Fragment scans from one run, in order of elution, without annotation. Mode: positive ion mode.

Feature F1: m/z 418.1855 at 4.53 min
**abundant (>50%)** 244.0947 / 289.1293
**less abundant (15-50%)** 130.0639
**low abundance (<15%)** 93.0736 / 94.0624 / 119.0484 / 131.0672 / 133.1037 / 135.0791 / 184.1150 / 197.0809 / 243.0854 / 245.0961 / 247.0763 / 289.0847 / 290.1342 / 321.2174 / 339.2175

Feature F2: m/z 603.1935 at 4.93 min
**abundant (>50%)** 480.1292
**less abundant (15-50%)** 315.0495 / 406.0894 / 479.1218
**low abundance (<15%)** 108.0771 / 148.0707 / 191.0740 / 250.1806 / 279.1164 / 321.2144 / 332.1760 / 337.2065 / 339.2289 / 407.1091 / 434.1237 / 478.1119 / 481.1338 / 603.1984

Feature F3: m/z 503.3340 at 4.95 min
**abundant (>50%)** 255.1848
**less abundant (15-50%)** 256.1902
**low abundance (<15%)** 109.0682 / 119.0877 / 161.1313 / 241.1689 / 242.1749 / 255.1290 / 257.1979 / 258.1983 / 259.0875 / 333.1627 / 337.2184 / 378.2542 / 379.2606 / 380.2659 / 464.2159 / 503.3396

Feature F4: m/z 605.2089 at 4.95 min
**abundant (>50%)** 480.1283
**less abundant (15-50%)** 481.1341
**low abundance (<15%)** 126.0896 / 312.0853 / 315.0485 / 316.0539 / 406.0961 / 407.0986 / 434.1295 / 435.1255 / 450.1219 / 462.1119 / 478.1252 / 479.1188 / 480.0355 / 482.1382 / 569.3071 / 605.2113

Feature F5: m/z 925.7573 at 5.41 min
**abundant (>50%)** 187.1069
**less abundant (15-50%)** 209.0897 / 499.2856
**low abundance (<15%)** 129.1005 / 155.0754 / 181.0963 / 188.1115 / 213.1598 / 243.1250 / 313.2241 / 472.1973 / 472.2991 / 473.3038 / 593.2696 / 612.3653 / 706.3636 / 922.0206 / 923.0207

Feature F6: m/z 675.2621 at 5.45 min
**abundant (>50%)** 675.2680
**low abundance (<15%)** 123.0813 / 184.0734 / 209.0838 / 253.1403 / 334.1639 / 498.1834 / 555.1907 / 556.1990 / 573.1999 / 602.0222 / 643.2477 / 644.2493 / 645.2440 / 646.2370 / 660.2471 / 661.2578 / 673.3477

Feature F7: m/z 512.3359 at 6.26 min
**abundant (>50%)** 184.0721
**less abundant (15-50%)** 104.1066 / 512.3290
**low abundance (<15%)** 105.1050 / 124.9999 / 137.0887 / 149.1308 / 162.1032 / 165.0901 / 166.0642 / 184.0373 / 185.0802 / 189.1273 / 199.0398 / 236.0924 / 494.3235 / 497.3108 / 509.3142

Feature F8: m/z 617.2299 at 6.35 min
**abundant (>50%)** 617.2311
**less abundant (15-50%)** 264.9685 / 282.9772 / 283.0145 / 300.9919 / 335.1894 / 391.2125 / 540.0123
**low abundance (<15%)** 143.0027 / 144.9809 / 182.9975 / 200.9972 / 242.9845 / 317.1752 / 375.0253 / 477.9991 / 557.2122 / 558.0152

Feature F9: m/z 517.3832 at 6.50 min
**abundant (>50%)** 517.3835
**less abundant (15-50%)** 184.0749 / 457.2376
**low abundance (<15%)** 86.0921 / 104.0755 / 104.1057 / 123.0810 / 125.0018 / 146.9850 / 154.9318 / 411.2455 / 435.1867 / 460.2126 / 487.3343 / 487.3790 / 488.3742 / 489.3843 / 515.3650

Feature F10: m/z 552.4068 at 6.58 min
**abundant (>50%)** 136.1106 / 180.1019
**less abundant (15-50%)** 165.0907 / 259.1803 / 426.2759 / 516.3903
**low abundance (<15%)** 151.0777 / 300.1819 / 301.1928 / 302.1829 / 442.3687 / 443.3734 / 457.3091 / 517.3826 / 518.4002 / 534.3871 / 549.2960 / 549.3439

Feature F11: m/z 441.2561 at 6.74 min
**abundant (>50%)** 155.0101
**less abundant (15-50%)** 98.9854
**low abundance (<15%)** 79.0551 / 107.0865 / 119.0867 / 135.1140 / 136.9979 / 142.0823 / 145.1034 / 147.1178 / 156.0139 / 161.1312 / 217.1978 / 229.0474 / 337.2076 / 357.2859 / 373.1714 / 439.3683

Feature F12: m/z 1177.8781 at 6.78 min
**abundant (>50%)** 357.2787
**less abundant (15-50%)** 358.2827 / 375.2892
**low abundance (<15%)** 195.1382 / 339.2687 / 340.2712 / 359.2847 / 376.2932 / 767.5825 / 785.5927 / 786.5972 / 787.5981

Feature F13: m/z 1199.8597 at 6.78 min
**abundant (>50%)** 415.2819
**less abundant (15-50%)** 416.2852
**low abundance (<15%)** 417.2877 / 433.2925 / 434.2975 / 456.3090 / 807.5745 / 808.5778 / 809.5787

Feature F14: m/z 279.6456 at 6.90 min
**abundant (>50%)** 104.1066 / 184.0737
**less abundant (15-50%)** 112.9895 / 118.9199 / 125.0002 / 136.9317 / 162.9476 / 172.9529 / 180.9576 / 190.9623 / 198.9661 / 216.9805 / 228.9784
**low abundance (<15%)** 131.0022 / 149.0108 / 154.9399 / 181.0260 / 210.9701

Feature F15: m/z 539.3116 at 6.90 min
**abundant (>50%)** 483.2477
**less abundant (15-50%)** 104.1069 / 146.9807 / 337.2747
**low abundance (<15%)** 86.0956 / 163.0178 / 184.0722 / 216.9776 / 240.0995 / 319.1936 / 337.2060 / 443.1757 / 473.1951 / 484.2485 / 502.2626 / 502.3298 / 503.3344 / 537.3096

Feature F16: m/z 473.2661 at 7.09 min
**abundant (>50%)** 313.2735 / 433.2332
**less abundant (15-50%)** 165.0921 / 195.0043 / 196.0634 / 228.9828 / 308.9452 / 415.2236 / 449.1948
**low abundance (<15%)** 136.9306 / 151.0695 / 159.1144 / 176.9959 / 178.0532 / 191.1795 / 203.1779 / 431.1855 / 450.2007

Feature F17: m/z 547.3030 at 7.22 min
**abundant (>50%)** 184.0732
**less abundant (15-50%)** 532.3017
**low abundance (<15%)** 86.0944 / 185.0780 / 186.0810 / 191.1525 / 227.1787 / 236.0982 / 321.2557 / 335.1820 / 339.2708 / 340.2741 / 492.3084 / 493.3002 / 504.2714 / 514.2985 / 520.2748 / 530.2473

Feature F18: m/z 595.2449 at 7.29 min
**abundant (>50%)** 282.9819 / 300.9926 / 595.2473
**less abundant (15-50%)** 264.9696 / 313.2057 / 331.2155
**low abundance (<15%)** 143.0012 / 161.0164 / 162.9911 / 224.9742 / 242.9828 / 246.9603 / 296.1968 / 301.9944 / 314.2065 / 339.2848 / 493.2283 / 577.2302

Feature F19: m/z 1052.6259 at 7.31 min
**abundant (>50%)** 496.3394
**less abundant (15-50%)** 184.0733 / 497.3434
**low abundance (<15%)** 104.1065 / 105.1106 / 185.0775 / 258.1090 / 478.3301 / 479.3331 / 498.3457

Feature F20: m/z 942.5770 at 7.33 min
**abundant (>50%)** 184.0737 / 496.3401
**less abundant (15-50%)** 104.1071 / 497.3440
**low abundance (<15%)** 86.0953 / 105.1088 / 184.0366 / 185.0748 / 258.1117 / 313.2726 / 459.2533 / 478.3280 / 479.3307 / 496.2300 / 497.2615 / 498.3482 / 518.3224 / 519.3274

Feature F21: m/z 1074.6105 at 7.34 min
**abundant (>50%)** 496.3393 / 518.3223
**less abundant (15-50%)** 104.1063 / 184.0737 / 459.2485 / 497.3425 / 519.3268
**low abundance (<15%)** 141.0558 / 155.0670 / 239.2394 / 313.2752 / 460.2431 / 461.2527 / 478.3229 / 498.3488 / 520.3370 / 539.2954 / 595.2484

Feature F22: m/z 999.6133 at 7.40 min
**abundant (>50%)** 187.1467 / 235.1333 / 437.3051
**less abundant (15-50%)** 173.1345 / 185.1336 / 189.1627 / 191.1441 / 191.1784 / 201.1641 / 203.1770 / 391.2989 / 409.3096 / 419.2955 / 435.2859 / 438.3077 / 453.3028 / 455.3162 / 481.2946

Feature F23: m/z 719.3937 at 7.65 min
**abundant (>50%)** 719.3973
**less abundant (15-50%)** 491.2655
**low abundance (<15%)** 137.0568 / 183.0671 / 251.1248 / 285.1041 / 307.2322 / 335.1890 / 337.1273 / 339.1327 / 351.1660 / 424.2310 / 425.2047 / 469.2070 / 469.2729 / 470.2120 / 492.2624 / 614.4223

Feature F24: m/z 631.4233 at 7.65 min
**abundant (>50%)** 335.1894
**less abundant (15-50%)** 317.1775 / 336.1931 / 353.1994
**low abundance (<15%)** 104.1053 / 184.0805 / 205.1176 / 285.0931 / 318.1847 / 337.1981 / 353.1635 / 354.2046 / 355.2220 / 358.2094 / 367.1500 / 374.1617 / 376.2232 / 629.4257

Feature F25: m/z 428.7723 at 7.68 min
**abundant (>50%)** 149.0956 / 189.1269
**less abundant (15-50%)** 175.1129 / 184.0737 / 203.1419 / 339.2226
**low abundance (<15%)** 86.0949 / 133.0990 / 149.0286 / 161.0913 / 165.0880 / 174.1047 / 190.1340 / 201.1293 / 203.1790 / 240.1024 / 296.0577 / 350.1540

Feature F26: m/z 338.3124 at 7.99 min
**abundant (>50%)** 268.3012
**less abundant (15-50%)** 269.3017 / 338.3173
**low abundance (<15%)** 91.0541 / 111.0774 / 210.0846 / 234.9717 / 254.2870 / 268.2510 / 270.3113 / 296.2941 / 302.8570 / 310.3119 / 313.2001 / 319.1960

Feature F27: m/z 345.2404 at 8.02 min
**abundant (>50%)** 343.3106
**low abundance (<15%)** 97.0663 / 106.0717 / 143.0875 / 160.1021 / 173.1079 / 343.2310 / 345.2372

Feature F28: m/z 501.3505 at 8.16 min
**abundant (>50%)** 501.3543
**low abundance (<15%)** 81.0602 / 129.0397 / 147.0842 / 337.2699 / 338.2645 / 351.1672 / 419.0105 / 482.3305 / 499.3419 / 499.3803

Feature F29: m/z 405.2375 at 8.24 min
**abundant (>50%)** 112.9992 / 169.0258
**low abundance (<15%)** 109.0901 / 109.0999 / 121.0982 / 125.0955 / 133.1005 / 145.0992 / 151.0746 / 161.0500 / 170.0310 / 171.0286 / 191.1114 / 192.1100 / 199.1487 / 214.1405 / 309.2592 / 320.2423

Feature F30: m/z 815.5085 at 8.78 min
**abundant (>50%)** 815.5115
**low abundance (<15%)** 104.1079 / 174.9724 / 184.0753 / 251.0868 / 319.2245 / 337.1669 / 357.1214 / 440.2764 / 441.2074 / 485.2774 / 485.3166 / 486.2595 / 490.3297 / 491.3344 / 499.1831 / 517.2668 / 524.3704

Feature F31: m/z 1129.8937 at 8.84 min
**abundant (>50%)** 359.2940
**less abundant (15-50%)** 360.2979
**low abundance (<15%)** 149.1323 / 163.1481 / 169.1223 / 177.1640 / 191.1796 / 195.1377 / 209.1535 / 223.1689 / 237.1855 / 245.2271 / 249.1850 / 263.2009 / 323.2728 / 341.2838 / 342.2869 / 361.3012

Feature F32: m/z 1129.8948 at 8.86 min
**abundant (>50%)** 359.2943
**less abundant (15-50%)** 360.2977
**low abundance (<15%)** 149.1325 / 163.1483 / 169.1226 / 177.1636 / 191.1793 / 195.1380 / 209.1533 / 223.1690 / 237.1853 / 245.2265 / 249.1852 / 263.2009 / 323.2736 / 341.2840 / 342.2877 / 361.3012

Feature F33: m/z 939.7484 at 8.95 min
**abundant (>50%)** 357.2309 / 639.4868
**less abundant (15-50%)** 339.2210 / 640.4906
**low abundance (<15%)** 340.2249 / 358.2339 / 359.2352 / 375.2422 / 376.2450 / 380.2455 / 637.5221 / 641.4926

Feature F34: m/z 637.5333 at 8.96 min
**abundant (>50%)** 337.2708
**less abundant (15-50%)** 323.2559 / 338.2749 / 339.2209 / 357.2314
**low abundance (<15%)** 321.2115 / 324.2587 / 339.2790 / 340.2245 / 358.2352 / 375.2423

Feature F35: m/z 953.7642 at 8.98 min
**abundant (>50%)** 357.2318 / 639.4884 / 653.5010
**less abundant (15-50%)** 336.1751 / 339.2196 / 375.2418 / 640.4932 / 654.5075
**low abundance (<15%)** 337.1785 / 340.2181 / 354.1833 / 358.2349 / 541.3181 / 618.4318 / 639.4130 / 641.4918 / 655.4606 / 655.5078

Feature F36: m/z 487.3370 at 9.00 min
**abundant (>50%)** 114.0888 / 485.3600
**less abundant (15-50%)** 108.9959 / 186.1691 / 209.0759 / 228.1967 / 239.1227 / 267.1331 / 339.2239 / 356.3284 / 357.2312 / 485.2612 / 485.3161

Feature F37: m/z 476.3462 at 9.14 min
**abundant (>50%)** 165.0908
**low abundance (<15%)** 109.1020 / 137.0962 / 149.0949 / 164.0837 / 166.0943 / 177.0921 / 191.1052 / 203.1078 / 205.1222 / 206.1236 / 439.3192 / 440.3297 / 441.3342 / 458.3402 / 459.3392

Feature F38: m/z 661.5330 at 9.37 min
**abundant (>50%)** 321.2398
**less abundant (15-50%)** 322.2433 / 363.2863
**low abundance (<15%)** 323.2455 / 355.2138 / 363.1749 / 364.2912 / 379.1779 / 381.1774

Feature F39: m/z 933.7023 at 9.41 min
**abundant (>50%)** 635.4557
**less abundant (15-50%)** 355.2155 / 636.4594
**low abundance (<15%)** 337.2049 / 338.2099 / 356.2188 / 373.2263 / 374.2273 / 637.4618

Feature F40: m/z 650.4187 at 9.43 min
**abundant (>50%)** 371.1880
**less abundant (15-50%)** 334.1583 / 350.1538 / 353.1750 / 372.1919 / 373.1889
**low abundance (<15%)** 215.0582 / 271.0843 / 273.0807 / 285.0772 / 295.1011 / 332.1436 / 351.1575 / 352.1721 / 355.1777 / 370.1917 / 384.1595 / 650.4228

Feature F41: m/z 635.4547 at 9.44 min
**abundant (>50%)** 355.2162
**less abundant (15-50%)** 321.2401 / 337.2048 / 356.2188 / 373.2264 / 635.4550
**low abundance (<15%)** 184.0738 / 322.2401 / 323.2418 / 337.1286 / 337.2671 / 338.2092 / 339.2130 / 357.2205 / 371.1846 / 374.2270 / 375.2307 / 378.2303

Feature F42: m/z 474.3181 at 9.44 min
**abundant (>50%)** 178.0498 / 196.0598
**less abundant (15-50%)** 160.0393
**low abundance (<15%)** 121.1012 / 132.0441 / 134.0594 / 135.0312 / 153.0433 / 161.0438 / 163.1495 / 165.0902 / 176.0313 / 179.0515 / 194.0442 / 197.0638 / 337.1967 / 338.2015 / 355.2171

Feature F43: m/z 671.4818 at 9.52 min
**abundant (>50%)** 373.2346
**less abundant (15-50%)** 321.2434 / 374.2373
**low abundance (<15%)** 125.0219 / 291.2330 / 297.2870 / 311.1479 / 313.2240 / 321.2096 / 322.2459 / 337.2081 / 355.2231 / 356.2122 / 373.1121 / 375.2435 / 407.1715 / 668.4022 / 669.4446

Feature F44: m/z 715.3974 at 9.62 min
**abundant (>50%)** 715.4042
**less abundant (15-50%)** 491.2650
**low abundance (<15%)** 91.0392 / 109.0603 / 203.0559 / 247.1335 / 281.1154 / 281.1754 / 307.2281 / 337.1526 / 354.1647 / 361.2720 / 377.2322 / 377.2689 / 378.2636 / 465.2123 / 466.2108 / 492.2678

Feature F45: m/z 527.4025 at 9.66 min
**abundant (>50%)** 189.1222
**less abundant (15-50%)** 98.9758 / 198.1266 / 358.2622 / 358.7653 / 377.2361
**low abundance (<15%)** 95.0855 / 109.1035 / 180.1165 / 199.1258 / 210.1366 / 261.2578 / 321.2784 / 335.2245 / 336.2211 / 359.2575 / 378.2373 / 395.2054

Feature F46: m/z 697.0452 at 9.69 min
**abundant (>50%)** 361.2711
**less abundant (15-50%)** 358.2638 / 358.7646
**low abundance (<15%)** 189.1218 / 198.1284 / 345.2043 / 359.2666 / 359.7671 / 362.2747 / 377.2368 / 378.2382

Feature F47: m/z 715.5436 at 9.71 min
**abundant (>50%)** 361.2714 / 377.2661
**less abundant (15-50%)** 378.2692
**low abundance (<15%)** 189.1248 / 321.2794 / 358.2623 / 362.2736 / 363.2815 / 366.2599 / 379.2711 / 393.2011 / 395.2080 / 397.2072

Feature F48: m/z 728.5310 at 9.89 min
**abundant (>50%)** 377.2663
**less abundant (15-50%)** 337.2044 / 374.2579
**low abundance (<15%)** 109.1028 / 131.0015 / 149.0111 / 197.1199 / 206.1254 / 243.1435 / 263.2381 / 319.1954 / 337.2770 / 338.2071 / 355.2164 / 374.7601 / 375.2554 / 378.2678 / 393.2333

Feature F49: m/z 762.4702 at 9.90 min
**abundant (>50%)** 335.1665
**less abundant (15-50%)** 334.1599 / 336.1707
**low abundance (<15%)** 165.0906 / 184.0747 / 256.0774 / 307.2258 / 333.1623 / 337.1686 / 337.2711 / 376.1913 / 378.1904 / 393.2286 / 408.2030 / 409.2029 / 411.1978 / 759.4332 / 760.4305

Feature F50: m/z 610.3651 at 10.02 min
**abundant (>50%)** 332.1458 / 333.1504
**less abundant (15-50%)** 165.0881 / 255.0715 / 276.0783 / 278.0963 / 284.1190 / 289.0902 / 301.0853 / 303.1058 / 328.1127 / 330.1272 / 331.1357
**low abundance (<15%)** 165.9674 / 277.0827 / 286.0658 / 317.1745 / 326.0963

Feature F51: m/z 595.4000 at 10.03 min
**abundant (>50%)** 317.1790
**less abundant (15-50%)** 318.1803 / 335.1899
**low abundance (<15%)** 157.1014 / 173.1384 / 186.9703 / 207.1044 / 217.1184 / 265.1399 / 267.1396 / 301.2026 / 319.1799 / 320.1789 / 335.1278 / 336.1942 / 358.2085 / 575.4914

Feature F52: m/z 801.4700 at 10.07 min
**abundant (>50%)** 801.4777
**less abundant (15-50%)** 491.2753
**low abundance (<15%)** 165.0878 / 239.1246 / 309.1282 / 333.2032 / 336.1954 / 357.2395 / 377.2061 / 449.2483 / 461.2526 / 479.2699 / 492.2663 / 515.3034 / 540.0010 / 551.2800 / 671.3231 / 719.9429

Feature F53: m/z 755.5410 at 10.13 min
**abundant (>50%)** 375.2504
**less abundant (15-50%)** 376.2537 / 403.2820
**low abundance (<15%)** 125.0205 / 165.0925 / 179.0307 / 184.0755 / 193.0858 / 293.2466 / 315.2298 / 335.1801 / 361.2753 / 377.2586 / 399.2558 / 404.2838 / 405.2878 / 592.4496 / 593.4405

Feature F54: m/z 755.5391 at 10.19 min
**abundant (>50%)** 375.2491 / 403.2823
**less abundant (15-50%)** 376.2542 / 592.4388 / 593.4420
**low abundance (<15%)** 165.0894 / 166.0925 / 184.0790 / 343.2581 / 377.2569 / 399.2421 / 401.2618 / 404.2859 / 405.2900 / 425.3471 / 594.4438 / 610.4537 / 717.5259

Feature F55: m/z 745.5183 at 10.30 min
**abundant (>50%)** 375.2493
**less abundant (15-50%)** 376.2523 / 393.2600
**low abundance (<15%)** 125.0201 / 148.9979 / 209.0764 / 211.0991 / 262.1794 / 293.2441 / 333.2435 / 365.1442 / 377.2570 / 391.2415 / 391.3181 / 393.3245 / 394.2646 / 403.2851 / 404.2811

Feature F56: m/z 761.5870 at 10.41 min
**abundant (>50%)** 379.2817 / 405.2995
**less abundant (15-50%)** 380.2856 / 406.3021
**low abundance (<15%)** 107.0867 / 184.0749 / 193.0838 / 375.2480 / 378.2795 / 381.2852 / 393.2613 / 401.2641 / 402.2728 / 403.2851 / 404.2820 / 405.2211 / 407.2984 / 408.3411

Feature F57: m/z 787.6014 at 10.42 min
**abundant (>50%)** 405.2972
**less abundant (15-50%)** 184.0719 / 403.2802 / 406.2997
**low abundance (<15%)** 131.0873 / 267.1156 / 311.1625 / 311.1855 / 329.2030 / 356.2739 / 401.2673 / 402.2635 / 404.2802 / 408.3391 / 433.2726 / 434.3111 / 749.5417 / 785.5109

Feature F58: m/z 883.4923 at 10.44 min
**abundant (>50%)** 627.2634
**less abundant (15-50%)** 119.0794 / 173.0902 / 208.1461 / 313.2780 / 401.2654 / 437.1896 / 450.2344 / 639.4461 / 659.3566

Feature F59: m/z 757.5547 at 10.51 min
**abundant (>50%)** 401.2659
**less abundant (15-50%)** 379.2810 / 402.2694
**low abundance (<15%)** 341.2459 / 380.2861 / 403.2729

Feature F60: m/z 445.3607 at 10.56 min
**abundant (>50%)** 165.0917
**less abundant (15-50%)** 203.1059
**low abundance (<15%)** 109.1040 / 137.0985 / 149.0952 / 151.0754 / 166.0953 / 177.0910 / 178.0965 / 179.1095 / 189.0886 / 189.1253 / 191.1036 / 204.1104 / 205.1262 / 217.1212 / 359.0309 / 443.3183

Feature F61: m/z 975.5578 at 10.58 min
**abundant (>50%)** 975.5630
**low abundance (<15%)** 137.0606 / 353.2597 / 393.1957 / 401.2661 / 424.2892 / 578.3572 / 580.3381 / 681.3389 / 697.3380 / 721.4115

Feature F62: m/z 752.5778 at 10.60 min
**abundant (>50%)** 374.3008 / 401.2654
**less abundant (15-50%)** 375.2454 / 375.3048
**low abundance (<15%)** 125.0203 / 209.1186 / 259.2075 / 287.1122 / 371.1468 / 372.1903 / 372.2500 / 374.2408 / 375.1725 / 376.2493 / 377.2769 / 378.2633 / 402.2693 / 567.3198

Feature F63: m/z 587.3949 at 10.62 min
**abundant (>50%)** 209.1199 / 375.2200
**less abundant (15-50%)** 113.0594 / 218.1239 / 219.0179 / 357.2087 / 376.2213 / 399.2223 / 417.2312 / 558.0148
**low abundance (<15%)** 133.1021 / 301.2543 / 333.2101 / 358.2148 / 361.2070 / 398.2540 / 398.7637 / 418.2313

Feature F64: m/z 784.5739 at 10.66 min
**abundant (>50%)** 401.2658 / 402.2694
**less abundant (15-50%)** 403.2725 / 405.2968
**low abundance (<15%)** 125.0203 / 299.2329 / 301.2520 / 404.2754 / 406.3014

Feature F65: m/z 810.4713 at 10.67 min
**abundant (>50%)** 373.1824
**less abundant (15-50%)** 184.0735 / 301.2540 / 330.1634 / 331.1694 / 349.1815 / 372.1719 / 374.1865
**low abundance (<15%)** 315.1019 / 332.1778 / 362.1537 / 375.2201 / 391.1948 / 415.1900 / 417.2345 / 433.2030 / 434.2077 / 608.4286

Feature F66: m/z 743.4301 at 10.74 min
**abundant (>50%)** 743.4342
**less abundant (15-50%)** 465.2098 / 519.2928
**low abundance (<15%)** 127.0410 / 185.0452 / 307.2286 / 335.2544 / 363.3020 / 367.1669 / 385.1776 / 385.2923 / 401.2693 / 402.2662 / 405.3006 / 466.2071 / 520.2899 / 521.2954 / 582.3901

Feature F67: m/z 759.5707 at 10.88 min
**abundant (>50%)** 405.2972
**less abundant (15-50%)** 377.2664 / 406.3007
**low abundance (<15%)** 378.2696 / 379.2810 / 380.2847 / 401.2668 / 402.2696 / 407.3048

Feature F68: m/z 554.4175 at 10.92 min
**abundant (>50%)** 339.2191
**less abundant (15-50%)** 109.0996 / 149.0118 / 198.1324 / 321.2092 / 340.2248 / 376.2729 / 395.2531
**low abundance (<15%)** 167.0234 / 191.0219 / 217.0394 / 223.0462 / 244.1476 / 265.2503 / 322.2090 / 339.2859 / 376.7773 / 455.2714

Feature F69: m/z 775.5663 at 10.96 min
**abundant (>50%)** 419.2762
**less abundant (15-50%)** 379.2831 / 420.2810
**low abundance (<15%)** 123.0404 / 184.0720 / 359.2523 / 360.2645 / 377.2682 / 378.2720 / 380.2883 / 401.2653 / 416.2761 / 416.3127 / 419.1178 / 419.1863 / 420.2274 / 421.2857 / 433.1004

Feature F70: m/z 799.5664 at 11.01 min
**abundant (>50%)** 419.2765
**less abundant (15-50%)** 403.2825 / 420.2797
**low abundance (<15%)** 359.2583 / 360.2668 / 404.2871 / 405.2905 / 420.2209 / 421.2816 / 451.1096 / 519.2924

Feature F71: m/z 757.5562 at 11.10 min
**abundant (>50%)** 403.2821
**less abundant (15-50%)** 377.2663 / 404.2852
**low abundance (<15%)** 357.2751 / 378.2693 / 379.2734 / 405.2886

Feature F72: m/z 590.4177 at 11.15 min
**abundant (>50%)** 210.1270 / 359.2252 / 377.2363
**less abundant (15-50%)** 219.1330 / 321.2788 / 360.2295 / 400.2737 / 400.7725 / 401.2366 / 419.2442
**low abundance (<15%)** 98.9757 / 189.1210 / 201.0076 / 219.0173 / 322.2797 / 335.2245 / 378.2385 / 402.2409

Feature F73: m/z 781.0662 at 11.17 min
**abundant (>50%)** 403.2814
**less abundant (15-50%)** 400.2734
**low abundance (<15%)** 210.1276 / 219.1331 / 321.2777 / 359.2252 / 400.7752 / 401.2394 / 401.2758 / 404.2848 / 419.2470

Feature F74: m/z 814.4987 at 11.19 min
**abundant (>50%)** 375.1970
**less abundant (15-50%)** 332.1793 / 333.1849 / 364.1707 / 374.1906 / 376.2028 / 417.2079 / 435.2183
**low abundance (<15%)** 278.0948 / 303.2664 / 351.1966 / 356.1808 / 373.2039 / 418.2110 / 434.2123 / 436.2206 / 494.2336 / 610.4383

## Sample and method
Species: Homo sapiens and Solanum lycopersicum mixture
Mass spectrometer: maXis
Extract: 70/30 methanol/water, SPE Oasis HLB
Material: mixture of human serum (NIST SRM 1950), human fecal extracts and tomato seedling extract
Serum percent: 25
Data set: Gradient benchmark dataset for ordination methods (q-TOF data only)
